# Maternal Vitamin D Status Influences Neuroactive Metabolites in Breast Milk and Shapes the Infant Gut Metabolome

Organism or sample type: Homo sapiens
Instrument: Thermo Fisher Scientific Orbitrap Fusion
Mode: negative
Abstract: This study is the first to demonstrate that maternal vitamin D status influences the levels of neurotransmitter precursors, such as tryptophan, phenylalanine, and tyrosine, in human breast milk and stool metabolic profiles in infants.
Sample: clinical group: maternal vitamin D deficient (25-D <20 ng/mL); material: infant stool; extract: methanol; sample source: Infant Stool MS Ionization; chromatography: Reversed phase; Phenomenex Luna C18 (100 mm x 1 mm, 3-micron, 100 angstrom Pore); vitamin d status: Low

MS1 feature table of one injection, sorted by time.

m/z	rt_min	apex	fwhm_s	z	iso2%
329.2330	17.71	2.1e4	19	-	-
227.1289	17.71	3.4e4	9	-	-
405.2647	17.71	3.1e4	8	1	-
451.2700	17.72	6.6e4	9	1	-
362.9830	17.74	2.2e4	9	-	-
419.2284	17.74	2.4e4	8	-	-
192.9288	17.75	3.3e4	89	-	-
117.0192	17.77	6.1e4	5	-	-
145.0506	17.80	4.2e4	2	-	-
117.9286	17.82	3.7e4	3	-	-
225.8973	17.82	3.1e4	53	-	-
362.9586	17.83	2.1e4	5	-	-
117.0192	17.83	5.2e4	5	-	-
145.0506	17.83	4.3e4	5	-	-
362.9824	17.84	2.1e4	7	-	-
362.9557	17.86	2.5e4	13	-	-
492.3542	17.86	1.6e4	6	1	-
465.3220	17.87	6.4e4	9	1	7
611.3796	17.87	2.8e4	8	-	-
497.3484	17.88	1.2e5	7	1	7
583.3119	17.89	3.0e4	8	1	-
463.3063	17.91	3.4e4	8	1	-
511.3277	17.91	2.5e4	20	-	-
567.3170	17.91	2.1e4	8	-	-
453.3038	17.91	2.9e4	3	-	-
443.1745	17.92	8.3e4	15	1	5
453.3045	17.94	5.0e4	8	1	-
362.9827	17.94	1.9e4	10	-	-
525.2162	17.96	7.6e4	11	1	6
470.2759	17.96	2.0e4	9	-	-
548.2085	17.96	1.8e4	12	-	-
555.2105	17.97	4.2e4	12	-	-
507.2052	17.97	3.1e4	11	1	-
113.3215	17.97	2.8e4	9	-	-
537.2384	17.97	2.2e4	13	-	-
456.0044	17.98	1.9e4	6	-	-
450.5913	17.99	1.8e4	6	-	-
476.2710	18.00	5.5e4	12	-	-
446.2575	18.00	2.0e4	11	-	-
454.2708	18.00	1.7e4	6	-	-
